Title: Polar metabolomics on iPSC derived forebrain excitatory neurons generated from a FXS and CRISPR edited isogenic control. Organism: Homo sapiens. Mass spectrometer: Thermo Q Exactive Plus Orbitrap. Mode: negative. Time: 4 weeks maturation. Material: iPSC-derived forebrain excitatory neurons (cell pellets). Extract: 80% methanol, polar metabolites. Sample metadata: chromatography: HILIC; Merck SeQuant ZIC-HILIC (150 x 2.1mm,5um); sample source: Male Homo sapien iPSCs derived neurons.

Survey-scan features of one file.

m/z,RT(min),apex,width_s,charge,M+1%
145.061,8.38,6.5e6,13,1,6
124.006,8.38,2.5e6,13,1,2
127.050,8.38,6.3e5,13,1,6
167.043,8.38,3.7e5,16,1,5
87.044,8.38,3.4e5,66,-,-
313.113,8.38,4.1e5,10,1,9
193.035,8.40,1.1e6,14,1,7
662.103,8.40,3.4e5,12,1,26
540.055,8.41,4.4e5,13,-,-
487.179,8.48,1.1e6,10,1,20
466.124,8.48,7.9e5,10,1,16
121.040,8.48,2.9e5,32,-,-
131.045,8.50,5.0e5,16,-,-
148.051,8.50,4.6e5,9,-,-
130.040,8.50,4.4e5,12,-,-
120.056,8.50,3.7e5,9,-,-
172.062,8.50,2.8e5,78,-,-
128.932,8.50,2.7e5,9,-,-
92.024,8.52,4.0e5,10,-,-
473.163,8.53,3.3e5,10,-,-
341.109,8.55,2.0e6,13,1,14
161.045,8.57,3.7e6,13,1,7
188.056,8.57,1.6e6,13,1,8
404.105,8.57,8.4e5,15,-,-
99.044,8.57,3.5e5,13,-,-
377.086,8.60,4.9e5,15,1,15
130.086,8.62,1.4e6,6,-,-
83.024,8.62,8.5e5,30,-,-
136.051,8.62,4.6e5,26,-,-
124.050,8.62,2.7e5,80,-,-
82.040,8.62,2.6e5,48,-,-
107.035,8.65,2.9e6,84,-,-
109.039,8.65,1.3e6,9,-,-
148.051,8.65,6.2e5,12,1,7
122.035,8.65,5.7e5,23,-,-
134.035,8.65,5.1e5,29,-,-
92.024,8.65,5.0e5,39,-,-
130.040,8.65,4.6e5,17,-,-
172.957,8.65,3.1e5,36,-,-
149.046,8.65,2.6e5,22,-,-
446.152,8.67,3.1e5,7,1,18
130.086,8.69,1.6e6,9,-,-
104.034,8.72,2.4e6,7,1,4
306.077,8.72,9.5e5,12,1,10
76.969,8.74,5.5e5,58,-,-
112.039,8.74,4.0e5,12,-,-
156.029,8.77,6.5e5,6,-,-
168.027,8.77,4.1e5,14,-,-
315.081,8.79,4.9e5,10,1,11
128.932,8.79,2.9e5,237,-,-
146.045,8.81,1.2e7,16,1,6
102.055,8.81,1.8e6,14,1,5
174.032,8.81,6.6e5,14,-,-
91.029,8.81,4.9e5,7,-,-
128.034,8.84,2.6e6,20,1,6
76.969,8.84,5.4e5,9,-,-
304.115,8.84,2.7e5,11,1,10
343.076,8.84,4.0e5,10,-,-
74.023,8.86,1.3e6,11,-,-
214.048,8.86,9.7e5,14,-,-
371.071,8.87,3.5e5,10,1,14
174.040,8.89,9.4e7,14,1,6
130.050,8.89,6.8e6,14,1,7
114.018,8.89,2.0e6,14,1,4
132.029,8.89,1.3e6,6,-,-
156.029,8.89,1.1e6,11,1,7
109.039,8.89,1.1e6,11,-,-
131.035,8.89,1.0e6,65,-,-
118.040,8.89,6.7e5,30,-,-
122.035,8.89,6.3e5,7,-,-
121.051,8.89,6.2e5,33,-,-
120.056,8.89,5.6e5,30,1,8
90.008,8.89,5.5e5,42,-,-
96.968,8.89,5.1e5,6,-,-
175.037,8.89,3.8e5,14,-,-
93.008,8.89,3.3e5,43,-,-
78.958,8.89,2.9e5,6,-,-
198.078,8.89,2.5e5,78,-,-
115.002,8.91,9.0e5,11,-,-
91.029,8.96,6.1e5,39,-,-
122.035,8.96,5.7e5,54,-,-
130.040,8.96,5.1e5,27,-,-
134.035,8.96,4.7e5,10,-,-
126.935,8.96,3.8e5,64,-,-
116.070,8.98,1.2e6,55,-,-
93.033,8.98,5.0e5,124,-,-
133.032,8.98,4.5e5,6,-,-
142.050,8.98,3.3e5,58,-,-
132.029,9.03,1.6e7,7,-,-
88.039,9.03,2.4e6,17,-,-
96.968,9.03,1.6e6,17,-,-
182.058,9.03,1.2e6,17,1,6
78.958,9.03,9.6e5,17,-,-
244.059,9.05,5.9e5,16,-,-
287.050,9.05,3.5e5,9,1,9
130.086,9.08,1.3e6,4,-,-
133.032,9.08,7.0e5,9,-,-
148.051,9.10,5.3e5,25,-,-
130.050,9.13,5.7e5,7,-,-
80.964,9.13,3.7e5,41,-,-
154.061,9.17,1.4e6,7,-,-
89.023,9.20,4.7e5,9,-,-
118.050,9.20,2.8e5,28,-,-
130.086,9.22,1.3e6,12,-,-
147.029,9.27,1.6e6,9,1,6
76.969,9.27,6.0e5,46,-,-
117.018,9.27,5.1e5,13,-,-
129.018,9.27,4.5e5,13,1,6
94.979,9.29,2.4e6,113,-,-
606.075,9.30,3.3e5,12,1,20
132.056,9.34,1.2e6,45,-,-
166.053,9.34,4.4e5,71,-,-
120.056,9.34,3.1e5,10,-,-
148.051,9.37,5.1e5,9,-,-
172.957,9.42,4.9e5,19,-,-
90.970,9.44,3.0e5,93,-,-
130.086,9.49,1.2e6,15,-,-
140.011,9.51,1.2e6,4,-,-
78.958,9.56,1.8e6,6,-,-
109.039,9.56,1.2e6,7,-,-
131.034,9.56,6.0e5,9,-,-
90.008,9.56,3.9e5,19,-,-
89.023,9.59,5.7e5,10,-,-
303.013,9.59,2.8e5,7,1,4
167.996,9.59,2.5e5,12,-,-
193.035,9.61,1.3e7,13,1,7
96.968,9.61,1.1e6,4,-,-
113.023,9.61,9.4e5,15,1,5
175.024,9.61,4.0e5,20,1,8
101.023,9.61,3.1e5,28,-,-
281.031,9.61,2.8e5,7,1,6
140.011,9.63,5.6e6,15,1,2
395.064,9.63,7.7e5,6,1,13
103.002,9.63,4.7e5,13,-,-
387.078,9.63,2.7e5,4,1,11
237.989,9.66,4.7e5,13,-,-
333.059,9.68,3.8e5,12,1,10
291.013,9.68,3.3e5,12,1,7
89.023,9.71,5.9e5,12,-,-
131.035,9.71,5.0e5,6,-,-
115.002,9.71,4.1e5,7,-,-
259.022,9.73,3.1e5,13,1,8
96.968,9.78,3.5e7,9,1,0
109.039,9.78,1.1e6,10,-,-
132.056,9.78,1.1e6,9,-,-
91.029,9.78,5.6e5,19,-,-
136.051,9.78,3.7e5,19,-,-
78.958,9.80,1.8e7,10,1,0
130.086,9.80,1.3e6,6,-,-
210.007,9.80,8.7e5,13,1,6
131.035,9.80,7.1e5,7,-,-
194.946,9.83,1.4e7,22,1,0
176.935,9.83,1.2e7,15,1,0
133.013,9.83,7.0e6,13,1,4
158.924,9.83,1.1e6,15,-,-
115.002,9.83,8.9e5,10,-,-
78.958,9.85,1.7e7,16,-,-
292.924,9.85,1.4e6,29,1,0
414.846,9.85,1.3e6,19,1,5
94.979,9.85,1.0e6,6,-,-
512.823,9.85,4.9e5,20,-,-
96.959,9.85,3.2e5,7,-,-
135.944,9.85,3.2e5,31,-,-
390.901,9.85,2.9e5,22,-,-
130.086,9.88,1.2e6,6,-,-
80.964,9.88,3.9e5,42,-,-
179.055,9.90,4.9e6,15,1,6
107.035,9.90,2.4e6,7,-,-
161.045,9.90,4.1e5,16,-,-
132.056,9.95,1.0e6,7,-,-
314.906,9.95,4.8e5,55,-,-
120.056,9.95,4.2e5,41,-,-
96.968,9.97,2.7e7,15,-,-
109.039,9.97,9.6e5,7,-,-
334.880,10.02,4.8e5,38,1,7
216.928,10.05,4.6e5,80,-,-
136.050,10.07,3.0e5,6,1,8
421.066,10.10,2.8e5,12,-,-
505.989,10.12,4.2e5,18,1,12
152.985,10.12,3.0e5,15,-,-
565.048,10.12,7.6e5,12,1,18
109.039,10.14,1.3e6,13,-,-
83.024,10.14,8.5e5,39,-,-
148.051,10.14,6.9e5,36,-,-
136.051,10.14,5.4e5,22,-,-
90.008,10.14,5.1e5,28,-,-
92.024,10.14,4.8e5,31,-,-
108.019,10.14,3.6e5,22,-,-
150.066,10.14,3.2e5,35,-,-
124.050,10.14,3.0e5,36,-,-
93.008,10.14,2.9e5,28,-,-
170.996,10.14,2.6e5,86,-,-
110.035,10.14,2.5e5,23,-,-
177.077,10.14,2.5e5,28,-,-
96.968,10.17,1.2e7,6,-,-
130.086,10.17,1.5e6,20,-,-
116.071,10.17,9.2e5,89,-,-
81.044,10.17,3.7e5,89,-,-
107.035,10.22,2.9e6,28,-,-
118.040,10.22,6.3e5,38,-,-
134.035,10.22,5.5e5,26,-,-
364.082,10.22,6.0e5,10,-,-
106.040,10.24,5.2e6,29,-,-
145.051,10.24,1.3e6,28,1,9
132.056,10.24,1.3e6,29,-,-
91.029,10.24,7.1e5,38,-,-
105.045,10.24,4.2e5,26,-,-
134.046,10.24,3.9e5,115,-,-
147.067,10.24,3.3e5,28,-,-
123.055,10.24,2.8e5,38,-,-
236.903,10.26,2.8e5,35,-,-
96.968,10.29,9.4e6,12,-,-
254.913,10.29,4.4e5,55,-,-
196.894,10.29,4.1e5,67,-,-
109.040,10.36,1.2e6,10,1,6
130.040,10.39,4.9e5,28,-,-
89.023,10.39,4.1e5,7,-,-
80.964,10.39,3.3e5,15,-,-
149.046,10.39,2.6e5,26,-,-
303.084,10.42,8.8e6,13,1,11
285.073,10.42,3.3e6,13,1,12
401.061,10.42,1.8e6,13,1,12
154.974,10.44,4.6e5,15,-,-
96.968,10.46,5.8e6,6,-,-
459.066,10.46,3.1e5,9,1,18
421.066,10.51,2.9e5,15,-,-
131.035,10.53,1.2e6,20,1,7
130.086,10.53,1.1e6,7,-,-
122.035,10.53,7.9e5,13,-,-
121.051,10.53,7.4e5,18,-,-
157.051,10.53,7.0e5,19,1,8
171.067,10.53,6.3e5,22,1,9
133.051,10.53,6.1e5,13,-,-
163.062,10.53,6.0e5,20,1,9
90.008,10.53,5.9e5,20,-,-
120.056,10.53,5.7e5,22,-,-
159.067,10.53,5.6e5,20,1,10
175.062,10.53,4.6e5,20,-,-
186.078,10.53,4.1e5,20,-,-
162.066,10.53,3.8e5,13,-,-
172.062,10.53,3.2e5,19,-,-
189.077,10.53,3.2e5,20,-,-
107.043,10.53,3.2e5,20,-,-
187.062,10.53,3.1e5,19,-,-
173.046,10.53,3.0e5,13,-,-
160.051,10.53,2.6e5,13,-,-
184.985,10.53,2.4e5,29,-,-
158.046,10.53,2.4e5,6,-,-
184.062,10.53,2.4e5,19,-,-
109.039,10.56,1.5e6,13,-,-
96.968,10.61,5.4e6,10,-,-
168.980,10.70,1.2e6,13,1,4
174.946,10.73,2.5e5,63,-,-
109.039,10.75,9.6e5,9,-,-
254.991,10.83,2.8e6,19,1,7
89.023,10.83,4.0e5,28,-,-
96.968,10.85,3.8e6,60,-,-
80.964,10.85,3.1e5,7,-,-
130.086,10.87,1.1e6,82,-,-
88.987,10.87,3.3e5,15,-,-
96.959,10.92,3.2e6,7,-,-
611.145,10.95,6.2e5,11,1,26
91.029,11.00,4.6e5,26,-,-
194.936,11.04,5.1e5,19,-,-
138.970,11.07,7.1e5,12,-,-
96.959,11.09,1.1e7,9,-,-
194.927,11.09,1.5e6,9,-,-
174.937,11.09,5.4e5,13,-,-
98.955,11.09,5.1e5,13,-,-
216.909,11.09,3.1e5,12,-,-
96.959,11.14,9.8e6,7,-,-
80.964,11.14,3.3e5,16,-,-
191.019,11.26,2.9e6,32,1,7
109.039,11.29,1.5e6,32,-,-
91.029,11.29,7.4e5,6,1,5
148.051,11.29,7.3e5,20,-,-
121.051,11.29,6.7e5,37,-,-
111.008,11.31,3.8e5,26,1,8
106.040,11.36,4.6e6,4,-,-
91.029,11.36,6.2e5,6,-,-
136.051,11.36,5.1e5,41,-,-
134.046,11.39,2.7e5,4,-,-
83.024,11.46,4.7e5,7,-,-
93.033,11.48,4.6e5,9,-,-
134.046,11.48,3.0e5,10,-,-
83.024,11.63,8.0e5,9,-,-
91.029,11.63,5.8e5,7,-,-
122.035,11.63,5.7e5,20,1,5
134.035,11.63,5.1e5,15,-,-
93.033,11.63,4.0e5,16,-,-
134.046,11.63,3.2e5,25,-,-
91.029,11.73,4.6e5,7,-,-
109.039,11.75,9.9e5,15,-,-
80.964,11.75,3.1e5,25,-,-
93.033,11.87,4.0e5,4,-,-
91.029,11.97,3.9e5,6,-,-
80.964,12.04,2.9e5,16,-,-
130.086,12.06,9.7e5,19,-,-
83.024,12.09,6.5e5,22,-,-
91.029,12.09,5.0e5,7,-,-
118.040,12.09,4.5e5,29,-,-
134.035,12.09,4.3e5,15,-,-
121.051,12.09,4.2e5,17,1,6
130.040,12.09,4.1e5,15,-,-
120.056,12.09,3.9e5,15,1,7
82.028,12.09,2.9e5,36,-,-
81.044,12.09,2.5e5,10,-,-
93.033,12.11,4.0e5,15,-,-
76.969,12.11,3.1e5,64,-,-
78.958,12.19,8.9e5,22,-,-
89.023,12.19,4.9e5,16,-,-
90.970,12.21,3.1e5,137,-,-
91.029,12.23,4.6e5,6,-,-
109.039,12.26,1.0e6,23,-,-
83.024,12.26,6.9e5,9,-,-
136.051,12.26,4.0e5,23,-,-
81.044,12.28,2.6e5,29,-,-
130.086,12.31,8.6e5,12,-,-
93.033,12.31,4.3e5,12,-,-
91.029,12.33,4.6e5,9,-,-
122.035,12.36,5.1e5,17,-,-
76.969,12.38,2.8e5,13,-,-
93.033,12.45,4.3e5,6,-,-
80.964,12.45,3.4e5,9,-,-
130.086,12.65,1.0e6,15,-,-
89.023,12.65,4.6e5,33,1,4
93.033,12.67,4.3e5,9,-,-
80.964,12.67,3.1e5,49,-,-
302.052,12.70,2.2e6,10,1,14
240.051,12.70,5.4e5,10,1,13
106.040,12.72,5.3e6,6,-,-
320.062,12.72,3.7e6,10,1,14
107.035,12.72,2.9e6,6,1,4
109.039,12.72,1.4e6,7,-,-
145.051,12.72,1.3e6,6,1,8
131.035,12.72,1.0e6,6,1,7
83.024,12.72,8.7e5,6,-,-
122.035,12.72,7.3e5,6,-,-
148.051,12.72,7.3e5,6,1,7
91.029,12.72,6.6e5,7,-,-
118.040,12.72,6.5e5,6,-,-
121.051,12.72,6.4e5,6,-,-
136.051,12.72,6.2e5,6,-,-
134.035,12.72,6.0e5,6,-,-
130.040,12.72,6.0e5,6,-,-
90.008,12.72,5.5e5,6,-,-
120.056,12.72,5.5e5,6,1,4
157.051,12.72,5.5e5,6,-,-
163.062,12.72,5.4e5,6,-,-
171.067,12.72,5.2e5,6,1,13
133.051,12.72,5.0e5,6,-,-
159.067,12.72,4.7e5,6,-,-
105.045,12.72,4.7e5,6,-,-
92.024,12.72,4.7e5,6,-,-
175.062,12.72,3.7e5,6,-,-
93.008,12.72,3.7e5,6,-,-
150.066,12.72,3.6e5,6,-,-
186.078,12.72,3.5e5,6,-,-
108.019,12.72,3.4e5,6,-,-
121.040,12.72,3.0e5,7,-,-
189.077,12.72,3.0e5,6,-,-
162.066,12.72,2.9e5,6,-,-
124.050,12.72,2.9e5,6,-,-
187.062,12.72,2.7e5,6,-,-
172.062,12.72,2.7e5,6,-,-
149.046,12.72,2.6e5,6,-,-
119.024,12.72,2.5e5,6,-,-
145.097,12.77,4.3e5,17,1,7
89.023,12.86,4.7e5,51,-,-
134.046,12.86,3.5e5,65,-,-
83.024,12.91,3.8e5,19,-,-
93.033,13.11,4.1e5,6,-,-
106.040,13.13,2.0e6,19,-,-
130.086,13.13,8.6e5,32,-,-
91.029,13.13,2.8e5,15,-,-
107.035,13.15,1.4e6,28,-,-
106.040,13.23,2.0e6,6,-,-
122.035,13.23,3.4e5,22,-,-
136.050,13.23,2.5e5,4,-,-
91.029,13.25,3.1e5,7,-,-
173.104,13.27,8.1e5,23,-,-
130.086,13.30,9.1e5,19,-,-
107.035,13.32,5.3e5,6,-,-
93.033,13.35,4.0e5,17,-,-
91.029,13.35,2.9e5,6,-,-
109.039,13.37,6.9e5,20,-,-
136.051,13.37,2.9e5,12,-,-
76.969,13.49,3.6e5,100,-,-
109.039,13.59,8.4e5,9,-,-
117.927,13.59,2.6e5,28,-,-
130.040,13.61,3.6e5,15,-,-
94.979,13.71,1.5e6,369,-,-
130.086,13.71,8.0e5,13,-,-
83.024,13.71,6.8e5,15,-,-
122.035,13.71,5.2e5,20,-,-
91.029,13.71,4.9e5,9,-,-
108.019,13.71,2.7e5,22,-,-
81.044,13.71,2.5e5,35,-,-
93.033,13.73,3.9e5,6,-,-
80.964,13.76,3.1e5,22,-,-
